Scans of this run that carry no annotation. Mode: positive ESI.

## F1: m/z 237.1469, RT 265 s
237.1472|100
163.0765|12
137.1314|4
129.1025|6
113.0574|4

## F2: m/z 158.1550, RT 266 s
158.1535|100
115.0398|4

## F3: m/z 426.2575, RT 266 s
424.2312|21
424.1730|7
397.1710|12
381.2537|8
374.2427|11
344.1307|13
331.1562|11
313.1438|18
310.1782|21
309.1773|24
300.1678|15
281.1464|14
279.1679|10
274.9007|9
241.0795|15
231.0913|11
215.1432|100
215.1139|29
211.1391|18
184.0645|17
102.0894|19
86.0947|16

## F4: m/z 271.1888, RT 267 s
271.1886|100
268.1247|7
254.1179|6
252.2264|5
252.1956|9
244.1403|6
229.1120|8
211.1437|28
209.1074|8
207.1053|11
200.1123|11
87.9074|2

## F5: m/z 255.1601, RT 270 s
255.1626|100
235.1138|13
211.0407|18
196.1343|10
194.1812|19
193.1463|5
192.1155|16
191.1446|17

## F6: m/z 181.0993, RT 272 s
181.0961|100
173.9763|21
162.1053|16
153.0959|16
123.0412|11
121.0641|10

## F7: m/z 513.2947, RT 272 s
465.2506|13
456.2760|18
414.2192|17
362.0842|12
342.1899|12
336.0374|15
325.1892|13
283.1128|15
271.0598|14
246.1200|24
246.0849|13
245.1146|100
227.0636|20
216.1082|14
213.1251|23
208.0735|14
199.1507|26
181.0950|15
157.0906|13
149.0580|14
147.0985|13
101.0722|17

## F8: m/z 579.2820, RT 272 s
577.3512|54
576.3357|61
489.2413|42
481.2307|39
459.2430|48
449.1136|38
448.2088|39
447.1498|40
432.2093|71
382.1992|43
360.1709|49
327.1764|42
314.1159|40
289.0606|48
286.2088|71
280.0329|57
244.1167|40
229.1582|100
207.1208|59
194.1136|68
183.1490|74
86.0880|43

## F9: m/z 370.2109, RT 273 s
370.2068|5
339.1906|11
322.0833|4
311.2597|4
303.1429|5
302.1285|10
301.1289|52
275.1386|8
274.1399|21
273.1367|94
256.1236|5
230.1589|16
229.1557|100
217.0770|4
211.1477|5
207.0518|5
206.0564|18
205.0771|7
193.1112|6
188.0428|8
183.1516|9
178.0640|13

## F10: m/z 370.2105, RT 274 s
368.0446|7
349.0271|7
339.1953|8
303.1081|8
301.1248|38
274.1424|14
273.1354|68
251.0772|7
229.1559|100
214.0984|9
212.9192|10
212.1067|9
206.0552|6
188.0524|18
186.1184|8
183.1580|13
178.0369|7
160.0526|6
158.1577|10
132.1009|7
116.0561|7
86.0990|8

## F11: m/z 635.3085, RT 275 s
635.3137|35
522.2489|12
521.2554|21
520.2409|40
428.1580|8
407.1699|9
391.1866|7
376.1882|16
364.1831|7
358.1857|7
357.1791|100
330.6693|9
279.1436|8
261.1053|12
245.1120|7
240.1433|8
230.1554|9
230.1039|11
199.1135|9
189.0747|9
165.0527|9
154.1530|9

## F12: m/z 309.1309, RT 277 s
309.1330|100
307.1794|8
307.1120|10
291.1645|12
291.1147|13
251.1737|11
244.1682|30
237.1044|16
212.1532|9
211.1177|14
198.1174|13
195.0864|11
176.0413|11
127.1085|13
116.0672|17
104.0538|29

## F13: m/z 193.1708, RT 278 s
193.1691|100
151.1208|3

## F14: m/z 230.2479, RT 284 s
230.2516|100
213.2400|20
213.1859|21
189.9276|11
181.1035|37
115.0622|19
95.0890|19

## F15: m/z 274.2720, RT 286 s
274.2692|100
255.2317|16
250.9854|9
233.1303|26
232.9263|5
228.1115|11
219.2176|15
219.0580|14
203.1868|12
199.0524|16
182.0835|16
87.0410|22

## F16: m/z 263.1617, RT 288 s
263.1652|100
248.1171|9
246.0907|6
245.2092|7
239.0565|6
223.1109|8
200.9442|8
179.1010|8
162.0916|7
161.1005|6

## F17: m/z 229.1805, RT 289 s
229.1825|100
211.1740|11
211.1072|10
193.1622|12
185.0699|16
183.1782|14
183.1069|12
181.0951|36
141.0693|17
133.0829|20
95.0885|15

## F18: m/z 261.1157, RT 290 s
244.1212|100
214.1182|31
188.1432|25

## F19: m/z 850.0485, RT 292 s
850.0531|61
809.0174|20
808.0015|100
807.9035|24
786.0717|14
675.9816|29
656.9172|13
619.2777|14
543.9688|15
516.2358|17
500.0475|14
427.1181|13
417.1268|16
405.2204|15
333.1978|30
264.1563|13
263.0972|13
245.9372|14
244.1232|13
229.1628|14
206.1243|16
158.9852|13

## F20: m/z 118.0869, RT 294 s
118.0883|100
118.0664|20
118.0027|11

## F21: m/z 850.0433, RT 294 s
850.0547|37
809.0052|23
808.0071|100
807.8898|8
675.9764|9
629.2505|8
568.2534|9
450.0775|7
418.1562|8
417.1435|17
412.9839|6
399.2391|7
371.1493|9
340.9221|10
334.1906|11
333.1946|24
320.9326|8
260.1068|7
214.1273|8
206.0918|9
205.0874|10
159.0865|11

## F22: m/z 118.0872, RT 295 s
118.0884|100
99.0828|10

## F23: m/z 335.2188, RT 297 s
335.2177|100
333.0980|6
331.1152|11
315.0537|6
309.1589|5
308.9356|10
285.1837|6
271.0434|6
256.1143|7
220.1312|10
213.1620|9
185.1283|10
140.0770|12

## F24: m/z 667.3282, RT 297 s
642.0480|8
547.2850|7
467.2678|8
453.1815|7
439.1781|7
380.0193|6
310.0971|8
293.1062|31
292.1102|100
284.1280|6
271.1323|7
265.1165|6
264.1119|93
263.1328|8
255.0565|8
246.1277|12
229.1499|12
226.1079|8
213.0815|7
211.1439|9
195.0638|6
186.1237|9

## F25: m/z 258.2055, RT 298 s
241.1322|9
240.2014|25
214.9725|6
213.1460|9
212.2016|16
198.1374|8
181.1594|8
181.1157|3
154.1079|5
133.1040|2
132.8402|2
132.1707|2
132.1018|100
132.0725|15
87.0799|11
86.0921|33

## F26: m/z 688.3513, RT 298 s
574.2897|12
573.2772|25
546.2866|11
456.2807|11
363.1502|21
360.1854|23
335.1523|54
332.1370|13
327.1867|23
326.2044|100
326.1640|12
268.0909|22
268.0665|16
251.1402|11
250.0580|20
242.1784|14
229.1572|25
229.1263|12
217.0702|15
212.1509|13
211.1454|32
183.1534|16

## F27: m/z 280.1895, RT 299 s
280.1896|100
278.1871|6
274.1111|11
264.1161|7
261.2121|6
241.1085|9
235.1385|6
205.1016|8
105.0602|5

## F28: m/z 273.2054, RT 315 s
273.2072|100
252.8880|23
251.1373|20
212.1238|20
210.1866|19
197.1332|26
190.9623|17
178.0321|33
139.1040|21

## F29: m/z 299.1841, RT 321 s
299.1836|100
293.0943|13
263.2008|14
254.1012|16
252.2391|12
248.9376|15
239.2351|12
239.0209|15
187.0614|5
143.0468|17
125.0665|5
114.0981|12

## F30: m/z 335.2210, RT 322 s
335.2182|100
333.2003|23
331.2262|13
331.1060|10
274.1289|11
245.1006|10
227.1008|13
213.1579|7
175.1353|16
155.1257|10
107.0657|13

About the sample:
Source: Staphylococcus capitis
Mass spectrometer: maXis
Study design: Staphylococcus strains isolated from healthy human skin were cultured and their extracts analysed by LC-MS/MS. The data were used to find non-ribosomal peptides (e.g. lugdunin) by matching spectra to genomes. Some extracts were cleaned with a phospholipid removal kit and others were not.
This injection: material: bacterial culture supernatant extract; medium: Tryptic Soy Broth; extract: methanol; setting: healthy human skin isolate
Dataset: Staphylococcus healthy skin isolates
